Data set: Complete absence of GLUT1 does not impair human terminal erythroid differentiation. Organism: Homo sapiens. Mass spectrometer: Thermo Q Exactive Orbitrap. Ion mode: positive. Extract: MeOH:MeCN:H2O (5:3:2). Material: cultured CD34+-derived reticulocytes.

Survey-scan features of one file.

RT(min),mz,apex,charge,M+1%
0.56,263.146,3.5e5,-,-
0.57,131.118,6.2e5,1,7
0.57,147.113,6.0e5,-,-
0.57,203.223,3.9e7,1,11
0.57,129.139,1.1e7,1,7
0.57,272.944,2.2e6,1,14
0.57,215.223,2.0e6,1,13
0.57,204.957,9.7e5,-,-
0.57,340.932,6.8e5,1,17
0.57,130.086,5.6e5,-,-
0.57,204.220,5.1e5,1,11
0.57,245.233,4.6e5,1,16
0.57,225.205,4.6e5,-,-
0.57,168.147,4.0e5,-,-
0.58,146.165,1.7e7,1,8
0.58,288.918,8.4e5,1,11
0.58,408.919,8.0e5,1,18
0.58,424.893,4.8e5,1,20
0.58,476.906,4.7e5,-,-
0.58,544.894,3.9e5,-,-
0.58,612.881,3.4e5,1,26
0.59,566.888,1.3e6,1,10
0.59,702.863,1.2e6,-,-
0.59,634.876,1.1e6,1,10
0.59,786.824,1.0e6,1,18
0.59,854.812,7.8e5,-,-
0.59,770.850,7.7e5,-,-
0.59,870.786,6.3e5,-,-
0.59,838.838,5.7e5,1,13
0.59,922.799,4.4e5,-,-
0.59,191.077,3.8e5,-,-
0.59,906.825,3.6e5,-,-
0.59,938.773,3.5e5,-,-
0.59,226.951,2.4e7,1,3
0.59,242.925,2.1e7,1,3
0.59,90.977,1.6e7,1,1
0.59,158.964,9.5e6,1,2
0.59,258.899,8.7e6,1,4
0.59,106.951,5.2e6,-,-
0.59,174.938,3.7e6,-,-
0.59,446.887,3.6e6,1,6
0.59,378.900,3.5e6,1,6
0.59,430.914,3.3e6,1,8
0.59,362.926,3.1e6,1,6
0.59,274.873,2.3e6,-,-
0.59,394.874,2.0e6,-,-
0.59,462.861,1.9e6,-,-
0.59,514.875,1.9e6,1,8
0.59,498.901,1.6e6,1,9
0.59,582.862,1.5e6,-,-
0.59,310.913,1.4e6,-,-
0.59,718.837,1.3e6,1,13
0.59,650.849,1.3e6,1,12
0.59,530.849,9.6e5,-,-
0.59,326.887,9.5e5,-,-
0.59,734.811,9.5e5,1,14
0.59,598.836,9.1e5,1,12
0.59,294.939,8.7e5,-,-
0.59,802.798,8.6e5,1,21
0.59,666.823,8.0e5,1,11
0.59,478.835,5.7e5,-,-
0.59,276.871,4.8e5,-,-
0.59,818.772,3.8e5,-,-
0.59,682.798,3.7e5,-,-
0.60,122.925,9.4e6,1,1
0.60,190.912,1.7e6,-,-
0.60,708.807,5.2e5,-,-
0.60,108.949,4.6e5,-,-
0.60,232.897,8.1e6,-,-
0.60,216.923,6.4e6,-,-
0.60,248.870,5.1e6,-,-
0.60,234.894,3.1e6,-,-
0.60,164.930,2.6e6,-,-
0.60,250.868,2.3e6,-,-
0.60,264.844,2.2e6,-,-
0.60,180.904,1.9e6,-,-
0.60,419.044,1.7e6,-,-
0.60,435.019,1.4e6,-,-
0.60,189.160,1.4e6,1,9
0.60,368.871,1.1e6,-,-
0.60,266.842,1.1e6,-,-
0.60,352.897,9.2e5,-,-
0.60,384.845,6.4e5,-,-
0.60,487.032,4.9e5,-,-
0.60,255.978,4.0e5,-,-
0.60,158.165,3.6e5,-,-
0.61,299.043,5.8e7,1,8
0.61,283.069,3.6e7,1,8
0.61,112.896,1.5e7,-,-
0.61,315.017,1.4e7,1,7
0.61,96.922,8.5e6,-,-
0.61,114.893,4.6e6,-,-
0.61,351.057,3.9e6,1,10
0.61,367.031,3.1e6,-,-
0.61,559.124,3.1e6,1,21
0.61,222.868,2.2e6,-,-
0.61,575.098,1.7e6,-,-
0.61,224.865,1.6e6,-,-
0.61,383.005,1.5e6,-,-
0.61,206.894,1.4e6,-,-
0.61,238.842,1.3e6,-,-
0.61,409.016,9.9e5,-,-
0.61,208.891,9.4e5,-,-
0.61,120.003,8.3e5,-,-
0.61,116.891,7.5e5,-,-
0.61,254.816,7.4e5,-,-
0.61,450.992,7.0e5,-,-
0.61,216.084,6.1e5,-,-
0.61,90.056,5.6e5,-,-
0.61,135.977,5.4e5,-,-
0.61,188.176,5.3e5,-,-
0.61,150.014,3.9e5,-,-
0.61,261.088,6.5e7,1,9
0.61,80.949,7.4e6,-,-
0.61,341.028,3.2e6,1,9
0.61,82.946,2.8e6,-,-
0.61,98.919,2.7e6,-,-
0.61,357.002,2.6e6,1,8
0.61,543.150,2.0e6,1,20
0.61,280.092,1.3e6,-,-
0.61,191.040,1.2e6,-,-
0.61,296.066,8.0e5,-,-
0.61,372.976,7.4e5,-,-
0.61,207.014,7.3e5,-,-
0.61,122.071,6.1e5,-,-
0.61,432.931,5.6e5,-,-
0.61,265.111,4.8e5,-,-
0.61,123.594,4.2e5,-,-
0.61,601.108,4.2e5,-,-
0.61,374.973,4.2e5,-,-
0.61,134.019,4.1e5,-,-
0.61,104.993,3.4e5,-,-
0.62,239.106,9.9e7,1,9
0.62,277.061,9.1e7,1,9
0.62,219.026,1.9e7,1,7
0.62,477.204,1.2e7,1,18
0.62,499.186,8.9e6,1,20
0.62,90.056,4.1e6,1,3
0.62,398.987,1.7e6,1,9
0.62,414.960,1.6e6,-,-
0.62,521.168,1.5e6,1,15
0.62,225.034,1.5e6,-,-
0.62,169.058,1.2e6,-,-
0.62,416.957,1.1e6,-,-
0.62,537.142,9.2e5,-,-
0.62,185.032,8.8e5,-,-
0.62,474.916,8.5e5,-,-
0.62,76.040,7.7e5,-,-
0.62,472.919,7.5e5,-,-
0.62,246.181,7.0e5,-,-
0.62,456.945,6.5e5,-,-
0.62,458.942,6.5e5,-,-
0.62,240.104,6.4e5,-,-
0.62,377.004,6.0e5,-,-
0.62,430.934,5.9e5,-,-
0.62,463.132,5.8e5,-,-
0.62,156.077,5.7e5,-,-
0.62,293.056,5.5e5,-,-
0.62,179.128,5.4e5,-,-
0.62,241.008,5.2e5,-,-
0.62,548.848,5.2e5,-,-
0.62,590.833,4.9e5,-,-
0.62,490.890,4.8e5,-,-
0.62,532.874,4.8e5,-,-
0.62,403.028,4.7e5,-,-
0.62,379.001,4.4e5,-,-
0.62,392.978,4.1e5,-,-
0.62,488.893,4.1e5,-,-
0.62,106.050,4.0e5,-,-
0.62,194.102,3.9e5,-,-
0.62,176.092,3.8e5,-,-
0.62,476.913,3.8e5,-,-
0.62,608.804,3.3e5,-,-
0.62,203.052,8.8e7,1,7
0.62,104.107,1.5e7,1,6
0.62,515.160,6.9e6,-,-
0.62,383.115,4.7e6,1,15
0.62,130.050,2.9e6,1,5
0.62,147.076,2.3e6,-,-
0.62,441.150,1.7e6,-,-
0.62,737.284,1.5e6,-,-
0.62,212.839,1.3e6,-,-
0.62,214.836,1.3e6,-,-
0.62,148.060,1.3e6,-,-
0.62,272.794,1.1e6,-,-
0.62,150.112,1.0e6,-,-
0.62,74.097,1.0e6,-,-
0.62,120.066,9.9e5,-,-
0.62,357.249,9.0e5,-,-
0.62,256.820,7.9e5,-,-
0.62,270.797,7.8e5,-,-
0.62,288.768,6.9e5,-,-
0.62,170.854,6.6e5,-,-
0.62,154.880,6.6e5,-,-
0.62,254.823,6.2e5,-,-
0.62,184.073,5.6e5,-,-
0.62,172.851,5.0e5,-,-
0.62,286.771,4.7e5,-,-
0.62,274.791,4.7e5,-,-
0.62,230.810,4.4e5,-,-
0.62,156.877,4.4e5,-,-
0.62,388.711,4.2e5,-,-
0.62,84.045,4.1e5,-,-
0.62,255.100,3.9e5,-,-
0.62,228.813,3.9e5,-,-
0.62,258.817,3.9e5,-,-
0.62,238.862,3.9e5,-,-
0.62,164.029,3.9e5,-,-
0.62,290.765,3.8e5,-,-
0.62,378.925,3.7e5,-,-
0.62,346.727,3.5e5,-,-
0.62,102.055,3.5e5,-,-
0.62,404.685,3.4e5,-,-
0.62,406.682,3.4e5,-,-
0.63,162.112,7.9e6,1,7
0.63,118.086,6.0e6,1,4
0.63,196.865,1.3e6,-,-
0.63,198.862,1.2e6,-,-
0.63,205.068,1.1e6,-,-
0.63,318.969,9.6e5,-,-
0.63,138.906,7.8e5,-,-
0.63,320.966,7.1e5,-,-
0.63,140.903,5.8e5,-,-
0.63,330.753,5.2e5,-,-
0.63,134.045,4.4e5,-,-
0.63,334.943,4.3e5,-,-
0.63,222.888,4.2e5,-,-
0.63,200.859,3.7e5,-,-
0.63,376.928,3.6e5,-,-
0.63,336.940,3.5e5,-,-
0.63,369.249,3.3e5,-,-
0.63,132.077,3.0e7,1,4
0.63,129.066,1.5e7,1,6
0.63,206.152,3.5e6,2,22
0.63,367.164,3.0e6,1,14
0.63,370.175,2.9e6,1,14
0.63,83.061,7.6e5,-,-
0.63,170.032,3.6e5,-,-
0.63,151.048,3.4e5,-,-
0.64,146.117,1.5e7,1,7
0.64,116.071,5.9e6,1,6
0.64,484.276,1.1e6,1,35
0.64,242.642,1.0e6,2,23
0.64,196.878,8.1e5,-,-
0.64,354.169,6.0e5,-,-
0.64,148.133,5.8e5,-,-
0.64,97.029,4.6e5,-,-
0.64,70.066,4.1e5,-,-
0.65,348.070,1.8e6,1,11
0.65,370.052,5.8e5,-,-
0.65,205.118,4.7e5,-,-
0.65,419.002,3.9e5,-,-
0.65,323.011,6.5e5,-,-
0.66,159.063,2.0e6,-,-
0.66,85.029,6.3e5,-,-
0.66,202.180,9.9e7,1,12
0.66,308.090,3.4e7,1,11
0.66,204.123,8.6e6,1,10
0.66,346.046,4.5e6,1,11
0.66,307.083,4.4e6,2,25
0.66,352.054,3.1e6,1,10
0.66,192.159,2.7e6,1,11
0.66,374.036,1.5e6,1,12
0.66,179.048,1.3e6,1,5
0.66,139.050,9.6e5,-,-
0.66,238.058,7.8e5,-,-
0.66,613.158,6.8e5,1,27
0.66,102.092,6.1e5,-,-
0.66,546.189,5.3e5,-,-
0.66,314.084,4.9e5,-,-
0.66,568.171,4.8e5,-,-
0.66,338.101,4.8e5,-,-
0.66,635.140,4.0e5,-,-
0.66,405.984,4.0e5,-,-
0.67,241.154,1.2e7,1,13
0.67,330.072,1.1e7,1,11
0.67,229.154,5.7e6,1,12
0.67,215.016,4.2e6,1,8
0.67,112.112,2.2e6,1,6
0.67,344.058,2.1e6,1,12
0.67,368.028,1.8e6,1,11
0.67,158.154,1.6e6,1,10
0.67,102.128,1.5e6,1,7
0.67,236.998,1.4e6,-,-
0.67,246.206,1.4e6,1,13
0.67,222.085,1.3e6,-,-
0.67,390.010,1.2e6,1,13
0.67,252.972,9.4e5,-,-
0.67,384.771,6.3e5,2,47
0.67,366.132,6.0e5,-,-
0.67,360.032,5.8e5,1,18
0.67,183.076,5.2e5,-,-
0.67,366.040,4.9e5,-,-
0.67,129.018,4.4e5,-,-
0.67,382.014,4.3e5,-,-
0.67,243.182,3.8e5,2,33
0.67,230.990,3.8e5,-,-
0.67,274.091,3.7e5,-,-
0.67,328.074,3.5e5,-,-
0.67,98.985,9.1e6,-,-
0.67,158.922,8.1e5,-,-
0.67,218.138,6.4e5,-,-
0.68,142.948,1.9e6,-,-
0.75,74.061,3.7e5,-,-
0.75,123.055,5.0e5,-,-
0.80,308.090,1.2e7,1,11
0.80,179.048,4.1e5,1,6
0.81,307.083,2.2e6,2,24
0.81,613.158,3.7e5,1,24
0.83,129.018,5.0e5,-,-
0.84,210.061,4.5e5,-,-
0.84,175.024,3.3e5,1,6
0.89,344.090,4.4e5,1,16
0.89,428.036,3.4e5,1,11
0.90,140.082,4.0e5,-,-
0.94,360.032,7.6e5,1,13
0.94,322.076,8.7e6,1,13
0.94,344.058,2.7e6,1,13
0.94,304.066,1.5e6,1,12
0.94,366.132,8.5e5,1,21
0.94,286.055,5.4e5,1,12
0.95,241.154,9.7e5,-,-
0.95,276.071,5.0e5,1,11
1.00,87.081,8.1e5,-,-
1.01,141.113,2.5e6,-,-
1.01,132.102,1.0e6,1,6
1.01,86.097,5.4e5,1,6
1.36,380.148,4.4e5,1,16
1.37,141.959,6.0e5,-,-
1.39,120.081,4.1e5,1,11
1.40,166.086,4.6e5,1,10
1.63,322.076,1.1e6,1,13
1.63,158.961,4.7e5,-,-
1.65,220.118,1.2e6,1,9
1.65,195.123,5.6e5,1,8
1.65,217.105,4.5e5,1,8
1.66,243.183,9.4e5,2,30
1.67,256.850,1.2e6,3,52
1.67,302.196,1.0e6,1,16
1.67,384.772,5.5e5,2,48
1.68,279.686,1.9e6,-,-
1.68,293.191,1.7e6,2,35
1.68,828.089,6.8e5,-,-
1.68,290.189,6.7e5,3,54
1.68,318.166,4.9e5,-,-
1.68,827.921,4.9e5,3,139
1.68,828.422,4.7e5,-,-
1.68,710.077,4.3e5,-,-
1.68,709.934,4.3e5,-,-
1.68,585.374,4.2e5,-,-
1.68,113.964,1.0e6,1,2
1.68,98.512,8.1e5,-,-
1.69,239.149,4.8e6,1,11
1.69,188.071,2.5e6,1,11
1.69,261.131,1.2e6,-,-
1.69,205.097,1.2e6,-,-
1.69,261.144,1.0e6,-,-
1.69,294.861,6.3e5,3,53
1.69,284.207,5.3e5,-,-
1.69,133.086,3.4e5,-,-
1.70,283.175,4.2e6,1,13
1.70,300.201,3.3e6,1,12
1.70,305.157,8.8e5,-,-
1.70,344.228,3.5e6,1,15
1.70,327.201,1.8e6,-,-
1.70,714.726,1.4e6,-,-
1.70,714.642,1.2e6,-,-
1.70,714.559,1.1e6,3,74
1.70,349.183,1.0e6,-,-
1.70,659.824,6.8e5,-,-
1.70,714.476,6.4e5,3,153
1.70,659.747,6.1e5,-,-
1.70,659.670,5.7e5,-,-
1.71,388.254,6.7e6,1,18
1.71,371.227,1.9e6,-,-
1.71,393.209,1.4e6,-,-
1.71,779.609,8.5e5,-,-
1.71,779.518,6.6e5,-,-
1.71,779.700,6.3e5,-,-
1.71,779.427,6.3e5,-,-
1.71,779.791,5.1e5,-,-
1.71,714.976,4.8e5,-,-
1.71,779.336,3.7e5,-,-
1.71,779.882,3.5e5,-,-
1.72,432.280,1.2e7,1,20
1.72,415.253,2.5e6,1,20
1.72,437.235,1.6e6,1,19
1.72,115.076,4.6e5,-,-
1.72,476.306,1.7e7,1,23
1.72,459.280,3.6e6,1,22
1.72,481.262,1.9e6,1,24
1.72,130.159,1.3e6,-,-
1.73,520.332,1.7e7,1,25
1.73,564.359,1.7e7,1,26
1.73,547.332,3.8e6,1,25
1.73,503.306,3.6e6,1,26
1.73,569.314,2.5e6,1,26
1.73,525.288,2.1e6,1,26
1.73,304.696,1.1e6,2,30
1.73,114.092,4.4e5,-,-
